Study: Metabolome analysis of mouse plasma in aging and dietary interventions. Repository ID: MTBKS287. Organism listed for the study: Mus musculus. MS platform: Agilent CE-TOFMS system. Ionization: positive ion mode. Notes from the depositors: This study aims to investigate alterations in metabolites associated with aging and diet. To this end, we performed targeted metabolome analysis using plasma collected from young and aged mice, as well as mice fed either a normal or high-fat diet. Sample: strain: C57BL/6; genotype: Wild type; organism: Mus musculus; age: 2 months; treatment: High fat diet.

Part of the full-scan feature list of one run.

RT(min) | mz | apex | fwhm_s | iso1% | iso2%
36.55 | 108.066 | 5.1e3 | 18 | - | -
36.55 | 128.997 | 2.6e3 | 19 | - | -
36.56 | 309.051 | 1.4e4 | 13 | - | -
36.56 | 265.026 | 7.0e3 | 17 | - | -
36.56 | 235.068 | 6.9e3 | 16 | 22 | -
36.56 | 225.040 | 6.5e3 | 16 | - | -
36.56 | 251.046 | 5.4e3 | 15 | - | -
36.56 | 237.052 | 5.1e3 | 11 | - | -
36.56 | 294.075 | 2.7e3 | 11 | - | -
36.56 | 311.063 | 2.5e3 | 9 | - | -
36.56 | 221.048 | 2.3e3 | 16 | - | -
36.57 | 293.077 | 1.2e4 | 13 | - | -
36.57 | 249.050 | 4.0e3 | 17 | - | -
36.57 | 66.832 | 3.5e3 | 3 | - | -
36.57 | 192.051 | 3.3e3 | 16 | - | -
36.57 | 123.067 | 3.2e3 | 17 | - | -
36.57 | 297.245 | 2.7e3 | 57 | - | -
36.57 | 219.020 | 2.4e3 | 13 | - | -
36.58 | 66.352 | 6.2e3 | 5 | - | -
36.59 | 177.058 | 2.7e3 | 9 | - | -
36.60 | 191.044 | 7.9e3 | 5 | - | -
36.60 | 67.446 | 2.4e3 | 9 | - | -
36.60 | 267.234 | 2.4e3 | 114 | - | -
36.63 | 207.025 | 5.4e3 | 10 | - | -
36.63 | 311.260 | 4.6e3 | 10 | - | -
36.64 | 211.036 | 2.7e3 | 7 | - | -
36.64 | 64.975 | 2.6e3 | 5 | - | -
36.64 | 83.149 | 2.5e3 | 44 | - | -
36.66 | 65.780 | 1.2e4 | 7 | - | -
36.68 | 67.304 | 2.5e3 | 5 | - | -
36.72 | 66.615 | 4.4e3 | 12 | - | -
36.73 | 66.230 | 8.5e3 | 8 | - | -
36.74 | 55.037 | 1.1e4 | 31 | - | -
36.75 | 75.047 | 4.4e3 | 14 | - | -
36.76 | 66.024 | 8.8e3 | 7 | - | -
36.76 | 107.072 | 3.6e3 | 25 | - | -
36.76 | 385.297 | 2.3e3 | 4 | - | -
36.77 | 135.001 | 4.8e3 | 9 | - | -
36.77 | 116.986 | 4.3e3 | 8 | - | -
36.78 | 66.747 | 3.7e3 | 6 | - | -
36.78 | 67.200 | 3.2e3 | 9 | - | -
36.78 | 117.011 | 2.6e3 | 8 | - | -
36.79 | 385.290 | 2.5e3 | 6 | - | -
36.82 | 487.359 | 3.0e3 | 39 | - | -
36.82 | 195.028 | 2.4e3 | 6 | - | -
36.84 | 116.997 | 4.9e3 | 8 | - | -
36.84 | 183.215 | 2.3e3 | 3 | - | -
36.85 | 311.253 | 4.7e3 | 5 | - | -
36.85 | 67.162 | 3.5e3 | 6 | - | -
36.85 | 67.313 | 2.5e3 | 10 | - | -
36.86 | 66.253 | 7.4e3 | 6 | - | -
36.86 | 66.818 | 3.6e3 | 5 | - | -
36.87 | 129.029 | 1.1e4 | 4 | - | -
36.87 | 65.967 | 8.7e3 | 7 | - | -
36.87 | 67.431 | 2.3e3 | 5 | - | -
36.89 | 66.230 | 8.1e3 | 7 | - | -
36.92 | 182.038 | 2.6e3 | 20 | - | -
36.93 | 68.023 | 3.9e3 | 20 | - | -
36.94 | 67.479 | 2.4e3 | 5 | - | -
36.95 | 129.032 | 1.1e4 | 39 | - | -
36.95 | 107.072 | 3.4e3 | 21 | - | -
36.95 | 183.215 | 2.4e3 | 13 | - | -
36.97 | 51.106 | 2.4e3 | 75 | - | -
36.98 | 66.352 | 6.3e3 | 5 | - | -
36.98 | 64.978 | 2.7e3 | 5 | - | -
37.00 | 163.002 | 3.6e3 | 17 | - | -
37.00 | 64.020 | 2.7e3 | 33 | - | -
37.00 | 177.012 | 2.7e3 | 30 | - | -
37.00 | 101.009 | 2.5e3 | 26 | - | -
37.00 | 195.028 | 2.5e3 | 21 | - | -
37.00 | 137.037 | 2.5e3 | 22 | - | -
37.02 | 66.841 | 3.7e3 | 6 | - | -
37.04 | 66.474 | 5.6e3 | 5 | - | -
37.04 | 83.149 | 2.4e3 | 3 | - | -
37.05 | 251.074 | 2.7e3 | 6 | - | -
37.06 | 93.024 | 6.2e3 | 93 | - | -
37.06 | 311.254 | 4.9e3 | 22 | - | -
37.07 | 116.986 | 4.5e3 | 19 | - | -
37.07 | 165.008 | 2.4e3 | 17 | - | -
37.08 | 67.162 | 3.4e3 | 4 | - | -
37.08 | 487.358 | 3.1e3 | 23 | - | -
37.09 | 449.289 | 2.7e3 | 19 | - | -
37.09 | 87.081 | 2.6e3 | 44 | - | -
37.10 | 68.071 | 2.5e3 | 5 | - | -
37.12 | 413.330 | 3.3e3 | 5 | - | -
37.12 | 67.408 | 2.4e3 | 5 | - | -
37.13 | 65.714 | 1.5e4 | 7 | - | -
37.13 | 66.639 | 4.4e3 | 4 | - | -
37.14 | 66.756 | 3.7e3 | 4 | - | -
37.14 | 64.989 | 2.9e3 | 6 | - | -
37.18 | 421.353 | 2.5e3 | 129 | - | -
37.19 | 66.846 | 3.7e3 | 7 | - | -
37.20 | 66.160 | 1.3e4 | 4 | - | -
37.20 | 66.615 | 4.4e3 | 8 | - | -
37.22 | 107.069 | 3.7e3 | 5 | - | -
37.22 | 487.365 | 2.8e3 | 9 | - | -
37.23 | 68.998 | 5.9e3 | 155 | - | -
37.25 | 125.039 | 2.6e3 | 23 | - | -
37.26 | 66.455 | 5.4e3 | 5 | - | -
37.27 | 251.074 | 2.3e3 | 7 | - | -
